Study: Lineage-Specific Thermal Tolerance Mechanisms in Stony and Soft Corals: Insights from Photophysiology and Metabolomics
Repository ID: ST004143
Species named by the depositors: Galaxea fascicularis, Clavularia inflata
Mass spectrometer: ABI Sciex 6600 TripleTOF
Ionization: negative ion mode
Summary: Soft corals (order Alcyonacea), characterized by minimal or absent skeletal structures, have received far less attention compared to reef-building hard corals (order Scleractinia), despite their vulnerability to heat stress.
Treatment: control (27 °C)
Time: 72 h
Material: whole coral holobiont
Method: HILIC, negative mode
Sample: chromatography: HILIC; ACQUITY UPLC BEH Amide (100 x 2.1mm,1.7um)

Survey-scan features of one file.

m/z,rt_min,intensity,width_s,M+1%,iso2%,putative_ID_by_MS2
415.1461,0.93,8.5e4,4,20,89,
493.1616,0.93,6.1e4,4,21,-,
491.1619,0.93,5.5e4,4,22,-,
385.2590,0.95,5.5e5,3,25,4,
363.2540,0.95,4.6e5,4,26,-,C22H35O4-
343.2272,0.97,1.0e5,4,23,-,
685.2011,0.98,9.4e4,4,30,109,
361.2369,0.98,8.6e4,12,23,-,
291.1954,0.98,6.9e4,4,18,-,
258.9819,0.98,5.1e4,11,-,-,
319.2282,1.00,9.2e5,4,22,6,
301.2167,1.00,1.3e5,4,23,-,
260.9795,1.00,4.9e4,11,6,-,
267.9819,1.00,4.1e4,11,7,108,
289.1805,1.01,1.6e5,4,20,-,
463.1313,1.01,5.5e4,5,20,96,
347.2585,1.02,1.6e5,4,23,-,
365.2696,1.03,1.1e6,5,23,3,C22H37O4-
299.2009,1.03,4.6e4,5,21,-,
865.5138,1.03,3.7e4,12,54,23,
227.0238,1.04,1.4e6,12,8,-,
359.2224,1.04,1.9e5,10,26,-,
383.2074,1.04,1.7e5,7,22,5,
245.0307,1.11,3.6e4,11,-,-,
248.9741,1.12,9.9e5,96,-,-,
265.1472,1.12,7.9e4,78,15,-,
116.9287,1.12,4.7e4,58,-,-,
335.2235,1.13,1.4e6,9,21,-,
337.2365,1.13,1.7e5,13,19,-,
405.2763,1.14,6.1e4,11,23,-,
367.2124,1.17,9.6e4,9,24,6,C20H31O6-
813.4815,1.17,4.2e4,11,49,27,
333.2072,1.19,4.7e5,11,23,-,C20H29O4-
196.0615,1.20,1.9e5,17,12,2,C9H10NO4-
311.1859,1.20,7.7e4,6,18,-,C17H27O5-
791.4975,1.21,5.0e4,13,44,-,
240.0518,1.22,2.2e5,17,13,11,
377.2436,1.23,1.5e5,14,23,-,
793.5125,1.24,1.2e5,14,47,18,
125.0352,1.26,1.7e5,9,7,1,
291.1956,1.27,5.0e4,6,18,-,
763.4680,1.29,5.3e5,14,44,-,
765.4819,1.29,4.9e5,14,42,15,
379.2481,1.29,5.7e4,25,24,-,
347.1861,1.29,4.3e4,25,21,-,
365.1971,1.30,7.4e4,9,23,-,
215.0323,1.32,4.4e4,44,-,-,
61.9890,1.33,2.1e5,63,-,-,
161.0457,1.36,2.3e5,55,7,-,C6H9O5-
143.0350,1.36,8.0e4,57,9,-,C6H7O4-
113.0242,1.36,3.7e4,41,7,-,
331.1909,1.37,9.6e4,9,23,-,
349.2013,1.37,6.1e4,33,-,-,
309.2056,1.37,4.9e4,15,-,-,
307.1914,1.39,3.1e5,12,20,-,
813.5478,1.39,8.8e4,9,52,15,
810.5727,1.39,3.4e4,9,70,-,
750.5512,1.40,3.1e5,9,47,16,
786.5277,1.40,7.9e4,8,49,48,
736.5364,1.42,1.1e5,9,48,15,
772.5135,1.42,3.8e4,8,47,44,
799.5309,1.44,4.1e4,8,48,15,
111.0203,1.45,1.4e5,8,6,-,
395.2424,1.45,3.6e4,30,24,-,
951.5707,1.52,5.5e4,18,54,26,
491.3205,1.54,4.2e4,7,31,-,
549.2677,1.55,5.9e4,9,37,-,
511.2900,1.56,2.9e5,9,28,13,
574.2850,1.56,1.1e5,10,34,15,
615.3000,1.56,6.9e4,7,32,13,
613.2846,1.56,5.4e4,7,31,-,
275.2012,1.56,3.6e4,9,20,-,
489.3048,1.56,3.5e4,9,30,-,
365.2689,1.57,5.6e5,6,23,3,C22H37O4-
383.2795,1.57,2.2e5,6,26,4,
571.3108,1.57,2.2e5,9,-,-,
547.2602,1.57,1.9e5,9,35,-,
572.2919,1.57,1.4e5,9,-,-,
545.2513,1.57,1.0e5,11,33,-,
347.2583,1.57,7.1e4,6,26,-,
935.5744,1.57,4.1e4,22,57,34,
993.5369,1.61,4.1e4,31,89,68,
241.0825,1.67,5.4e4,10,12,-,
1017.5749,1.67,4.4e4,37,79,42,
991.5580,1.67,4.0e4,36,65,-,
383.2065,1.69,3.8e4,7,23,-,
957.5568,1.70,9.6e4,35,59,24,
748.5272,1.72,7.3e4,14,49,-,C43H76NO7P [M-H]-
169.0871,1.73,1.9e5,5,11,-,
931.5419,1.73,7.5e4,32,58,-,
537.3051,1.73,4.3e4,10,33,10,
573.2775,1.75,4.3e4,16,-,-,
390.1547,1.77,4.0e4,5,19,-,C20H24NO7-
351.2172,1.78,8.1e4,14,25,-,
585.2131,1.78,3.7e4,10,47,11,
722.5130,1.79,2.4e5,12,45,-,C41H74NO7P [M-H]-
509.2749,1.79,2.2e5,10,31,-,
720.4961,1.79,6.6e4,11,51,-,
315.1960,1.79,4.6e4,3,23,-,
170.9965,1.79,4.0e4,20,-,-,C3H7O6S-
810.6454,1.80,2.0e5,7,50,15,C47H88NO9-
569.2956,1.80,1.6e5,9,34,-,
808.6298,1.80,1.1e5,7,57,-,C47H87NO9 [M-H]-
572.2735,1.80,1.1e5,11,-,-,
337.2375,1.80,9.8e4,3,23,-,C20H33O4-
873.6408,1.80,7.4e4,7,50,15,
871.6317,1.80,6.4e4,7,49,-,
870.6639,1.80,4.3e4,7,-,-,
844.6082,1.80,3.8e4,8,-,-,
796.6296,1.81,9.4e4,7,53,15,C46H87NO9 [M-H]-
846.6164,1.81,9.0e4,8,44,28,
794.6127,1.81,4.8e4,7,51,-,
859.6240,1.81,4.5e4,7,54,19,
832.6010,1.81,4.0e4,10,46,37,
857.6115,1.82,4.1e4,13,-,-,
845.6101,1.83,8.0e4,7,-,-,
818.5886,1.83,5.8e4,8,45,41,C45H85ClNO9-
842.6338,1.83,4.2e4,7,58,-,
856.6416,1.83,3.8e4,7,-,-,
782.6150,1.84,1.8e5,7,50,15,C45H84NO9-
367.2118,1.84,7.2e4,9,22,-,
754.5821,1.86,5.6e4,6,47,12,C43H81NO9 [M-H]-
724.5235,1.86,4.1e4,17,33,-,
335.2233,1.89,5.9e5,4,22,4,C20H31O4-
854.6252,1.89,1.1e5,10,57,-,C46H86NO7P [M+CH3COO]-
852.6082,1.89,5.9e4,9,63,-,
789.5469,1.89,5.3e4,6,80,29,
365.1961,1.89,4.2e4,13,26,-,
762.5275,1.89,3.9e4,6,46,53,
726.5519,1.90,1.6e5,6,46,13,C41H77NO9 [M-H]-
830.5791,1.90,5.4e4,12,46,-,
381.2640,1.92,7.8e4,10,25,6,
826.5946,1.93,3.1e5,7,55,36,C44H82NO7P [M+CH3COO]-
712.5363,1.93,9.3e4,5,43,24,C40H74NO9-
829.5783,1.93,7.2e4,8,-,-,
824.5811,1.95,1.5e5,7,52,-,
394.2954,1.97,5.7e4,10,25,5,
492.3080,2.05,4.9e4,11,26,7,
345.0219,2.06,1.0e5,8,19,13,
172.0074,2.08,2.0e5,9,16,7,C6H6NO3S-
157.9914,2.08,4.4e4,9,7,6,C5H4NO3S-
1069.5567,2.12,1.1e5,7,66,29,
464.3118,2.13,2.1e5,25,24,-,C23H47NO6P-
165.0555,2.16,4.5e4,9,-,-,
377.2328,2.17,4.1e4,12,23,-,
1043.5425,2.17,3.7e4,6,63,30,
422.9759,2.19,6.8e4,9,14,11,
657.2471,2.19,6.0e4,7,33,45,
621.2701,2.21,4.6e4,7,36,12,
936.5767,2.21,3.4e4,5,57,35,
1017.5546,2.22,6.5e4,7,-,-,
930.6088,2.23,1.1e5,4,70,43,
878.6240,2.25,3.4e4,5,53,-,
171.1027,2.26,7.7e4,18,11,-,
776.5588,2.26,4.6e4,5,51,-,
535.3028,2.26,4.5e4,11,30,6,
750.5457,2.27,1.6e6,5,44,-,C43H77NO7P-
748.5301,2.27,8.2e5,4,47,-,C43H76NO7P [M-H]-
746.5131,2.27,1.4e5,4,48,-,
778.5750,2.27,1.0e5,6,46,-,C45H81NO7P-
736.5268,2.27,6.1e4,5,46,-,
882.6544,2.27,5.0e4,6,53,27,
854.6268,2.28,4.2e5,6,53,27,C46H86NO7P [M+CH3COO]-
852.6107,2.28,2.3e5,6,55,-,
850.5962,2.28,1.2e5,5,53,-,C48H85NO9P-
857.6101,2.28,6.0e4,8,-,-,
722.5147,2.29,3.0e6,4,43,15,C41H74NO7P [M-H]-
864.5756,2.29,8.3e4,5,51,-,
902.5764,2.29,4.5e4,3,56,-,
826.5963,2.31,1.1e6,4,48,26,C46H85NO9P-
720.4986,2.31,8.1e5,4,48,-,
752.5567,2.31,3.7e5,6,42,12,
868.6051,2.31,5.5e4,6,53,32,
866.5882,2.31,5.3e4,6,55,-,
780.5875,2.31,4.8e4,6,44,-,
824.5825,2.32,5.8e5,4,52,-,C46H83NO9P-
829.5900,2.32,1.4e5,6,-,-,
858.6082,2.32,9.7e4,4,54,-,
840.5806,2.32,5.4e4,7,-,-,
802.5534,2.32,5.0e4,4,-,-,
436.2823,2.33,1.4e5,13,25,4,C21H43NO6P-
657.4972,2.33,1.1e5,12,47,13,
782.5334,2.33,3.6e4,4,44,-,C43H77NO9P-
462.2972,2.33,3.6e4,29,-,-,
798.5618,2.35,8.3e4,4,49,-,C44H81NO9P-
800.5727,2.35,6.3e4,3,52,-,
754.5021,2.35,5.4e4,3,42,15,
832.5868,2.35,5.1e4,4,-,-,
844.6029,2.35,3.9e4,6,46,37,
812.5472,2.36,1.3e5,3,50,63,
804.6076,2.36,1.1e5,4,48,-,
802.5915,2.36,8.6e4,4,-,-,
816.5723,2.36,6.9e4,5,51,-,C44H83NO10P-
818.5873,2.36,5.0e4,5,51,26,
353.2328,2.36,4.3e4,20,22,-,
806.5878,2.36,3.9e4,4,43,37,
527.2529,2.36,3.7e4,8,27,8,
790.5621,2.38,4.4e4,5,51,-,
776.5782,2.38,3.7e4,5,46,-,
242.0703,2.41,6.5e4,7,11,-,
